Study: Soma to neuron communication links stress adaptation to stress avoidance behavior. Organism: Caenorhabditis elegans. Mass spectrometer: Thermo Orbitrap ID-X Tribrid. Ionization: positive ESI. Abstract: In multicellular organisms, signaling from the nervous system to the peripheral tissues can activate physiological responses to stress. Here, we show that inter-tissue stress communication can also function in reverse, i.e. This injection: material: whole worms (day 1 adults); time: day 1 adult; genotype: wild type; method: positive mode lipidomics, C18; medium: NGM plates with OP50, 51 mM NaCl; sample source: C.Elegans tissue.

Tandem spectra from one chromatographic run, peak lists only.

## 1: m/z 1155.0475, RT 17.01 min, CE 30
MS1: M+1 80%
MAIN PEAKS (>25%): 736.633 319.443 645.339 141.251 160.368

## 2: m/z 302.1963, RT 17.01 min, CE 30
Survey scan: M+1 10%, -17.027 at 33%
MAIN PEAKS (>25%): 99.044 246.494 211.755 288.649 267.417 74.531

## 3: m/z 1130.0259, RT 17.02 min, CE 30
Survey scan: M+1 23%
MAIN PEAKS (>25%): 173.081 213.688 162.113

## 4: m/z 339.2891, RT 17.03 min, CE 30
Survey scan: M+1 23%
MAIN PEAKS (>25%): 339.291 109.101 69.070 83.085
OTHER PEAKS (<25%): 95.085 144.938 97.101 202.823

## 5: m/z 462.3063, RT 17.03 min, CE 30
MAIN PEAKS (>25%): 88.112 102.128 59.060 250.000

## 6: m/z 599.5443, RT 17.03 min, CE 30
MAIN PEAKS (>25%): 133.086 84.892 496.015 74.950 89.060 246.981 88.043 404.063

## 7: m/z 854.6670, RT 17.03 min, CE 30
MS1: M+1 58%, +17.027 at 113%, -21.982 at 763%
MAIN PEAKS (>25%): 854.669 184.073
OTHER PEAKS (<25%): 705.050 161.992 573.310 265.936 429.315

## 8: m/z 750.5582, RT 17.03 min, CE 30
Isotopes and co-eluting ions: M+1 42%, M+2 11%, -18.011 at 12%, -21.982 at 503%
MAIN PEAKS (>25%): 88.112
OTHER PEAKS (<25%): 407.711 459.396 425.065 106.924 335.829 346.811 198.857 154.819

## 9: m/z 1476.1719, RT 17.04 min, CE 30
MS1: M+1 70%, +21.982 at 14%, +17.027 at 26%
MAIN PEAKS (>25%): 617.586 618.596 1200.502 322.792

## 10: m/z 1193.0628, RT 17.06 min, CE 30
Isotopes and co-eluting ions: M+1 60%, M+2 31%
MAIN PEAKS (>25%): 212.179 417.884 293.173 537.550 207.889 657.392 763.292 819.086 822.673 472.954 987.131 649.059 180.177 195.809 408.259 147.860 290.087 712.790 244.995 230.171 421.669 515.887 238.138 365.085 479.701 261.952 969.611 913.294 299.221 185.952 441.819 123.957 127.944 406.925 227.068 190.152

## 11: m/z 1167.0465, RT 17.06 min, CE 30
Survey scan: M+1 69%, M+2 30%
MAIN PEAKS (>25%): 367.217 1000.123 1024.517 153.131

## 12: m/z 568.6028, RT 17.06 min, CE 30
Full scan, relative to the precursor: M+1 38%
MAIN PEAKS (>25%): 88.112 64.710 164.663

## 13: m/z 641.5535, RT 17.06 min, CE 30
MAIN PEAKS (>25%): 95.085 341.292 83.085 123.117 606.543 459.315

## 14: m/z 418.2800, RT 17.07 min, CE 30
MAIN PEAKS (>25%): 88.112 235.251 227.056 56.038

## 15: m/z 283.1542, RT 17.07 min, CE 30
MAIN PEAKS (>25%): 52.154 109.392 80.077 104.991

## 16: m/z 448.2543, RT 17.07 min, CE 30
MAIN PEAKS (>25%): 88.112
OTHER PEAKS (<25%): 59.060 102.128 102.102

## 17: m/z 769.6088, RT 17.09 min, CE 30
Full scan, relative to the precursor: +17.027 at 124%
MAIN PEAKS (>25%): 353.305 367.321
OTHER PEAKS (<25%): 418.309 184.074 109.101 254.856 503.483 211.039 216.082

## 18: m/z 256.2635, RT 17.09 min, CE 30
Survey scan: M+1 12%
MAIN PEAKS (>25%): 256.263
OTHER PEAKS (<25%): 52.866 194.008 181.753

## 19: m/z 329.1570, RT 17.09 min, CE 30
MAIN PEAKS (>25%): 59.060 156.931 72.527 88.113 103.423

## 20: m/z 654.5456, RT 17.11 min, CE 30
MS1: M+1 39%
MAIN PEAKS (>25%): 340.320 358.159 107.098 88.112 84.081 567.462 109.102 176.129 74.096 367.342 120.058 249.933 123.117 87.966 372.413 97.865 365.170

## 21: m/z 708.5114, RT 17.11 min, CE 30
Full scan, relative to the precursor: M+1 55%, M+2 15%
MAIN PEAKS (>25%): 495.265 551.329 607.390 663.461
OTHER PEAKS (<25%): 496.269 439.209 608.399 552.335 102.128 708.518 670.745 269.990

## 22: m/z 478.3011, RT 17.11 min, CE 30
MAIN PEAKS (>25%): 88.112
OTHER PEAKS (<25%): 59.061 158.004 257.888 65.932

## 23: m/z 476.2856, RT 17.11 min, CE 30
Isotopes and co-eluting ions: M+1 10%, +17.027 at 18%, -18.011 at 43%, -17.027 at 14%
MAIN PEAKS (>25%): 88.112 59.060 71.953 77.038 320.961 152.895

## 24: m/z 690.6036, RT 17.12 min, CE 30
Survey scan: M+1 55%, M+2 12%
MAIN PEAKS (>25%): 113.047 248.630 215.791 77.646 208.400

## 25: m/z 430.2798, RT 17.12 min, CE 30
MAIN PEAKS (>25%): 88.112
OTHER PEAKS (<25%): 112.090 404.030 254.878

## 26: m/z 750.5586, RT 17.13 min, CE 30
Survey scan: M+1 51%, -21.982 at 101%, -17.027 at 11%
MAIN PEAKS (>25%): 88.112
OTHER PEAKS (<25%): 609.575 608.573 235.539 91.764 127.439 146.546 102.491

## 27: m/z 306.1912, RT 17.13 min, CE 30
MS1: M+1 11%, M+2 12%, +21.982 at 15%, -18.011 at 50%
MAIN PEAKS (>25%): 279.188 83.036 74.011 56.079 88.945

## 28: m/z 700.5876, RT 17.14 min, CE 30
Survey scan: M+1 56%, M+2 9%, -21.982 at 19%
MAIN PEAKS (>25%): 381.336 103.255 583.535
OTHER PEAKS (<25%): 372.026

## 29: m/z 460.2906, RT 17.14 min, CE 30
MAIN PEAKS (>25%): 159.065 88.112 102.128 383.316 119.085 59.060

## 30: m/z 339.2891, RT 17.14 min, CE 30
MAIN PEAKS (>25%): 325.832 339.292 227.963 198.874 136.835 79.109 213.004 330.363

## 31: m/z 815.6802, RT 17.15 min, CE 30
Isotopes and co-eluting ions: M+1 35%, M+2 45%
MAIN PEAKS (>25%): 184.073 250.253 251.256 617.604
OTHER PEAKS (<25%): 238.253 268.265 239.257 619.625 616.602 605.604 635.617 269.267 88.112 634.614 86.097 184.042 111.108 375.075 146.128

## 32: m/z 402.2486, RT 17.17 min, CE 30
MAIN PEAKS (>25%): 88.112 102.127 53.688 59.061

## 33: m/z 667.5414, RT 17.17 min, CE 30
MAIN PEAKS (>25%): 250.253 74.097 548.475 395.310 200.016 311.306

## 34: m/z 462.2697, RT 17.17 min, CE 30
MAIN PEAKS (>25%): 88.112 102.128 59.060 367.967 97.065 376.363

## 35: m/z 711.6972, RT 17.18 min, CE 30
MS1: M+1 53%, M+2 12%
MAIN PEAKS (>25%): 88.112
OTHER PEAKS (<25%): 118.123

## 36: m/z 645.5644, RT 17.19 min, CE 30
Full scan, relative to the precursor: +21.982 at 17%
MAIN PEAKS (>25%): 89.060 268.296 114.137 296.763

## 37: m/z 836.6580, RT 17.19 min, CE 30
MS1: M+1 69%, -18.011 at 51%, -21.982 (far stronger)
MAIN PEAKS (>25%): 836.658
OTHER PEAKS (<25%): 184.074 92.963 588.887 278.039

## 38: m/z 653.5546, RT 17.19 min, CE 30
MAIN PEAKS (>25%): 367.285 368.287 111.044 121.064 275.234 241.998

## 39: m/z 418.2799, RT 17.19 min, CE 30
MAIN PEAKS (>25%): 88.112 59.060 172.051 190.852 391.241 104.847 82.943

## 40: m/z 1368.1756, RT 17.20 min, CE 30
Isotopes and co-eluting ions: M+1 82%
MAIN PEAKS (>25%): 339.289 353.304 340.291
OTHER PEAKS (<25%): 406.308 392.295 407.314 354.308 308.335 603.570 321.313 149.133 576.910 823.030 510.444 322.319
